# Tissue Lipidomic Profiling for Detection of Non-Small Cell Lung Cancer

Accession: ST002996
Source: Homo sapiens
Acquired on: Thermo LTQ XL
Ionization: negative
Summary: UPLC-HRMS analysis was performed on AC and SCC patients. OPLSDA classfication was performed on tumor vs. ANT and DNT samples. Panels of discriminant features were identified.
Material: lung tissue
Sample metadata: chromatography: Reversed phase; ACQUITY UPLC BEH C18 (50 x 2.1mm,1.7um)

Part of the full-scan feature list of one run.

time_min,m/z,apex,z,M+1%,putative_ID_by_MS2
0.57,216.0480,1.6e6,-,-,
0.57,217.0111,1.4e6,-,-,
0.57,238.9309,1.3e6,-,-,
0.57,161.0441,1.3e6,-,-,
0.57,215.0528,1.1e6,-,-,
0.57,162.9556,1.1e6,-,-,
0.57,150.0407,1.1e6,-,-,
0.57,230.8991,8.2e5,-,-,
0.57,282.9572,7.9e5,-,-,
0.57,186.0372,7.7e5,-,-,
0.57,180.0653,7.2e5,-,-,
0.57,205.0165,7.0e5,-,-,
0.57,161.9927,6.2e5,-,-,
0.57,258.0594,6.1e5,-,-,
0.60,463.2331,2.5e6,1,31,
0.60,168.0264,2.3e6,-,-,
0.60,207.1016,1.5e6,-,-,
0.60,103.0384,1.5e6,-,-,
0.60,191.9936,1.4e6,-,-,
0.60,236.0143,1.4e6,-,-,
0.60,419.2065,1.3e6,-,-,
0.60,130.0858,1.3e6,-,-,
0.60,213.0483,1.1e6,-,-,
0.60,292.9862,8.8e5,-,-,
0.60,115.0190,8.3e5,-,-,
0.60,409.1775,7.6e5,-,-,
0.60,138.0182,6.8e5,-,-,
0.60,117.0541,6.4e5,-,-,
0.60,247.0434,6.3e5,-,-,
0.60,244.8760,6.1e5,-,-,
0.60,214.9694,6.0e5,-,-,
0.60,325.0316,5.5e5,-,-,
0.63,132.0287,2.6e6,1,7,
0.63,225.0607,2.2e6,-,-,
0.63,515.0869,1.9e6,1,26,
0.63,172.9845,1.0e6,-,-,
0.63,549.1663,8.1e5,-,-,
0.63,163.1114,7.0e5,-,-,
0.63,395.2430,6.8e5,-,-,
0.63,254.9050,5.9e5,-,-,
0.63,240.9278,5.6e5,-,-,
0.63,214.0322,5.5e5,-,-,
0.67,461.0323,2.3e6,1,23,
0.67,471.0607,1.5e6,1,28,
0.67,267.1133,1.1e6,-,-,
0.67,465.0258,8.1e5,-,-,
0.67,464.2756,7.7e5,1,35,
0.67,251.9885,7.1e5,-,-,
0.69,666.0592,7.8e7,1,48,
0.69,664.0638,3.8e6,1,43,
0.69,173.1031,2.4e6,1,7,
0.69,199.0918,1.2e6,-,-,
0.69,140.0103,1.2e6,-,-,
0.69,131.0811,9.0e5,-,-,
0.69,128.9580,6.6e5,-,-,
0.69,266.0752,6.4e5,-,-,
0.69,121.0279,6.1e5,-,-,
0.72,265.1472,5.5e6,1,13,
0.76,154.0607,4.3e6,1,8,
0.76,309.1736,1.5e6,1,19,
0.76,233.1538,1.4e6,1,17,
0.76,259.0217,9.4e5,-,-,
0.76,228.0633,7.1e5,-,-,
0.76,134.8634,6.4e5,-,-,
0.76,425.0799,5.7e5,-,-,
0.79,619.2879,3.9e6,1,28,
0.79,555.2717,1.3e6,1,43,
0.79,353.1997,1.2e6,1,19,
0.79,595.2878,1.1e6,1,27,
0.82,507.2715,5.8e6,1,25,
0.82,319.2272,2.1e6,1,24,
0.82,524.2767,1.8e6,1,29,
0.82,124.9976,1.7e6,-,-,
0.82,132.8663,1.5e6,-,-,
0.82,531.2717,1.3e6,1,29,
0.82,325.1836,1.2e6,-,-,
0.82,168.0417,9.5e5,-,-,
0.82,397.2255,7.4e5,-,-,
0.82,512.2983,5.8e5,-,-,
0.86,293.1787,7.9e6,1,14,
0.86,250.1441,4.4e6,1,14,
0.86,588.3298,2.6e6,1,29,
0.86,538.3139,1.3e6,1,27,
0.86,533.2875,8.6e5,1,35,
0.86,557.2872,8.3e5,1,40,
0.86,554.3017,5.7e5,-,-,
0.89,500.2773,7.9e6,1,27,
0.89,564.3296,4.6e6,1,29,
0.89,401.1413,7.1e5,1,17,
0.89,450.2617,5.4e5,1,26,
0.93,571.2878,4.7e6,1,28,
0.93,476.2772,3.3e6,1,24,LPE 18:2; C23H44NO7P [M-H]-
0.93,337.2049,1.4e6,1,15,
0.93,133.0126,1.0e6,-,-,
0.93,526.2926,8.6e5,1,42,
0.93,158.9771,8.0e5,1,15,
0.93,496.2669,6.6e5,1,30,
0.93,477.2453,6.1e5,1,23,
0.93,707.3925,5.5e5,1,44,
0.96,483.2719,1.6e7,1,24,
0.96,522.2825,2.5e6,1,26,
0.96,597.3036,2.4e6,1,34,
0.96,381.2308,7.5e5,-,-,
0.96,559.3031,6.9e5,1,31,
0.96,444.3321,6.8e5,1,30,
0.96,388.2519,5.5e5,1,26,
0.99,509.2873,1.4e7,1,25,
0.99,489.2762,2.3e6,1,32,
0.99,473.2815,1.4e6,1,31,
0.99,255.2321,1.0e6,1,16,
1.03,608.3172,1.2e6,1,32,
1.03,460.2824,8.3e5,1,22,
1.03,502.2937,6.5e5,1,31,
1.03,295.2271,5.8e5,-,-,
1.06,540.3298,4.5e7,1,27,
1.06,584.3559,3.0e6,1,32,
1.06,480.3091,2.0e6,1,22,
1.06,321.2097,1.4e6,1,16,
1.06,528.3083,1.3e6,1,35,
1.06,140.0103,8.8e5,-,-,
1.06,1035.6614,7.6e5,1,57,
1.06,585.3036,5.9e5,1,36,
1.10,452.2774,2.6e7,1,22,
1.10,566.3452,9.4e6,1,32,
1.10,691.3972,1.9e6,1,47,
1.10,655.4206,1.5e6,1,41,
1.10,769.4130,1.2e6,1,44,
1.10,947.6092,7.0e5,1,44,
1.10,610.3714,6.8e5,1,44,
1.13,132.0286,1.4e6,-,-,
1.13,973.6247,6.4e5,1,55,
1.16,478.2929,2.3e7,1,25,
1.16,524.3341,1.4e6,1,33,
1.16,592.3610,1.2e6,1,27,
1.16,133.9980,5.8e5,-,-,
1.20,504.3085,1.2e6,1,29,
1.20,132.8662,6.2e5,-,-,
1.23,599.3196,4.8e7,1,31,
1.23,524.2982,1.7e7,1,26,
1.23,526.3502,2.2e6,1,25,
1.23,554.3450,1.4e6,1,31,
1.23,390.2674,1.3e6,1,22,
1.26,436.2824,2.5e7,1,24,
1.26,552.3659,1.3e6,1,25,
1.30,462.2981,7.3e6,1,27,
1.30,466.2927,1.9e6,1,27,
1.30,140.0102,6.8e5,-,-,
1.33,438.2996,1.4e6,1,28,
1.43,112.9839,5.1e6,-,-,
1.43,132.0286,2.3e6,-,-,
1.43,115.0020,2.0e6,-,-,
1.43,612.3872,1.4e6,1,34,
1.43,488.3137,7.3e5,1,32,
1.47,568.3611,3.0e7,1,31,
1.47,271.2273,1.3e7,1,18,
1.47,511.3029,1.1e7,1,30,
1.47,451.2824,3.3e6,-,-,
1.47,327.2324,2.8e6,1,26,
1.47,297.2427,2.1e6,1,19,
1.47,369.3002,2.0e6,1,21,
1.47,146.0444,1.7e6,-,-,
1.47,642.3612,1.1e6,1,40,
1.47,118.0031,1.1e6,1,7,
1.47,391.2845,1.1e6,1,32,
1.47,508.3397,1.0e6,1,26,
1.47,133.9980,9.4e5,-,-,
1.47,126.9689,7.5e5,-,-,
1.47,425.3264,7.4e5,1,22,
1.47,1091.7241,6.6e5,1,49,
1.47,437.2670,5.4e5,1,21,
1.50,133.0127,2.2e7,1,5,
1.50,303.2323,1.1e7,1,24,
1.50,419.2560,8.1e6,1,23,
1.50,450.2981,5.7e6,1,24,
1.50,135.0282,2.0e6,-,-,
1.50,321.2098,9.1e5,1,23,
1.50,195.0499,7.5e5,-,-,
1.50,437.3264,7.2e5,1,29,
1.50,231.9307,6.9e5,-,-,
1.50,349.2412,6.8e5,-,-,
1.50,140.0103,6.7e5,-,-,
1.54,1003.6719,1.7e6,1,50,
1.54,293.1752,1.5e6,1,24,
1.54,419.3158,1.3e6,1,32,
1.54,465.3578,1.1e6,1,36,
1.54,439.3420,1.1e6,1,31,
1.54,265.1472,9.5e5,1,16,
1.54,283.2632,9.0e5,1,22,
1.54,480.3376,8.8e5,-,-,
1.54,191.0185,8.8e5,-,-,
1.54,491.3729,7.7e5,1,40,
1.54,145.9981,7.2e5,-,-,
1.54,517.3888,7.0e5,1,40,
1.54,453.3578,6.4e5,1,32,
1.54,443.3151,6.1e5,-,-,
1.54,539.3339,6.0e5,-,-,
1.57,480.3087,1.9e8,1,25,
1.57,285.2428,3.0e6,1,18,
1.57,506.3237,2.9e6,1,26,
1.57,342.2465,1.7e6,1,35,
